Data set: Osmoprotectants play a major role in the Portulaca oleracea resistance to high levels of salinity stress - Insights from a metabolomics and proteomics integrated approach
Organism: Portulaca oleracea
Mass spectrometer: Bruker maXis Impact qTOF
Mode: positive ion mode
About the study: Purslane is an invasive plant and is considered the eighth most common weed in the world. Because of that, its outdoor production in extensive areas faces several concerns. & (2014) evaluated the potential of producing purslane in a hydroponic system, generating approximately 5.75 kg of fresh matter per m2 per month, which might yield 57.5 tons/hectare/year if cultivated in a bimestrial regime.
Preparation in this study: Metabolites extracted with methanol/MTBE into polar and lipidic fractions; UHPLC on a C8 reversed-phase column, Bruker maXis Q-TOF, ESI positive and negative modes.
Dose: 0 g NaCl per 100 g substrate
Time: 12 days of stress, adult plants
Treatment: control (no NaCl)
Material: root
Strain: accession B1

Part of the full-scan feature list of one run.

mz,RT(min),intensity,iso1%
388.2,13.50,1.3e3,-
430.9,13.50,9.2e2,-
1013.2,13.50,8.8e2,-
894.7,13.50,8.2e2,-
701.6,13.51,1.7e3,-
836.6,13.51,9.0e2,-
409.4,13.52,2.2e3,-
362.9,13.52,1.1e3,-
758.5,13.54,9.4e2,-
893.7,13.55,2.3e3,-
531.8,13.57,2.3e3,-
351.0,13.57,2.2e3,-
453.8,13.57,1.9e3,-
297.9,13.57,1.4e3,-
523.8,13.57,1.3e3,-
521.8,13.57,1.1e3,-
875.0,13.57,8.2e2,-
327.2,13.58,1.5e3,-
897.7,13.59,1.4e3,-
301.1,13.59,1.2e3,-
430.9,13.59,8.4e2,-
293.2,13.60,1.3e3,-
778.2,13.60,9.3e2,-
894.3,13.60,8.9e2,-
361.0,13.60,8.9e2,-
681.7,13.61,8.3e2,-
897.7,13.62,1.4e3,62
894.7,13.63,1.2e3,-
327.2,13.64,1.2e3,-
797.2,13.64,9.8e2,-
1012.7,13.64,9.5e2,-
362.9,13.64,1.3e3,-
915.7,13.64,1.1e3,-
367.1,13.64,9.0e2,-
781.1,13.65,1.1e3,-
301.1,13.66,1.7e3,-
894.7,13.66,1.1e3,-
777.9,13.66,1.1e3,-
306.1,13.67,1.7e3,-
897.7,13.67,1.5e3,-
